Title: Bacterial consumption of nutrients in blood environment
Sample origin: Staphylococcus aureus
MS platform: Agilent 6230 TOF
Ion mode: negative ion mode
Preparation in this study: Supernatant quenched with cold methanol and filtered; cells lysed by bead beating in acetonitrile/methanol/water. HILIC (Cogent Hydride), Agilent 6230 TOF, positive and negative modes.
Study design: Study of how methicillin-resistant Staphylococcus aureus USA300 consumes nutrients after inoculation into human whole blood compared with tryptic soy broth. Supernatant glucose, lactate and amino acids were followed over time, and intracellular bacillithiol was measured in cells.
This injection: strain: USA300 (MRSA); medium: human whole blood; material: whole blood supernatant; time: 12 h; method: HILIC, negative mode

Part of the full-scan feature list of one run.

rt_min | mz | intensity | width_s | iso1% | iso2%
3.22 | 377.085 | 3.0e4 | 19 | 21 | 41
3.22 | 107.992 | 1.8e4 | 113 | - | -
3.22 | 420.127 | 9.0e3 | 6 | - | -
3.22 | 214.010 | 7.7e3 | 25 | - | -
3.22 | 161.040 | 7.5e3 | 99 | - | -
3.22 | 537.896 | 6.2e3 | 11 | - | -
3.22 | 151.873 | 6.1e3 | 64 | - | -
3.24 | 157.009 | 1.6e4 | 118 | - | -
3.24 | 404.105 | 1.1e4 | 18 | - | -
3.24 | 1021.625 | 1.0e4 | 6 | - | -
3.24 | 248.042 | 7.3e3 | 35 | - | -
3.24 | 417.937 | 6.6e3 | 10 | - | -
3.24 | 657.857 | 6.4e3 | 12 | - | -
3.24 | 679.836 | 6.2e3 | 10 | - | -
3.25 | 243.966 | 1.2e4 | 14 | - | -
3.25 | 559.877 | 9.0e3 | 12 | - | -
3.25 | 238.951 | 8.9e3 | 11 | - | -
3.25 | 317.029 | 8.6e3 | 15 | - | -
3.25 | 254.975 | 8.4e3 | 8 | - | -
3.25 | 418.086 | 6.8e3 | 11 | - | -
3.25 | 466.125 | 6.5e3 | 7 | - | -
3.27 | 200.096 | 1.4e4 | 91 | - | -
3.27 | 299.145 | 1.0e4 | 11 | - | -
3.27 | 439.919 | 9.9e3 | 12 | - | -
3.27 | 461.901 | 9.1e3 | 14 | - | -
3.27 | 152.991 | 7.2e3 | 19 | - | -
3.27 | 861.709 | 7.1e3 | 40 | 62 | -
3.27 | 363.928 | 6.9e3 | 20 | - | -
3.27 | 483.883 | 6.8e3 | 13 | - | -
3.27 | 581.860 | 6.7e3 | 12 | - | -
3.27 | 223.955 | 6.3e3 | 8 | - | -
3.27 | 296.048 | 6.3e3 | 6 | - | -
3.29 | 165.020 | 2.7e4 | 93 | - | -
3.29 | 341.943 | 1.3e4 | 13 | - | -
3.29 | 139.012 | 1.0e4 | 21 | - | -
3.29 | 202.013 | 8.4e3 | 19 | - | -
3.29 | 436.183 | 7.3e3 | 12 | - | -
3.29 | 126.003 | 6.5e3 | 7 | - | -
3.29 | 603.840 | 6.4e3 | 13 | - | -
3.30 | 249.964 | 1.5e4 | 69 | - | -
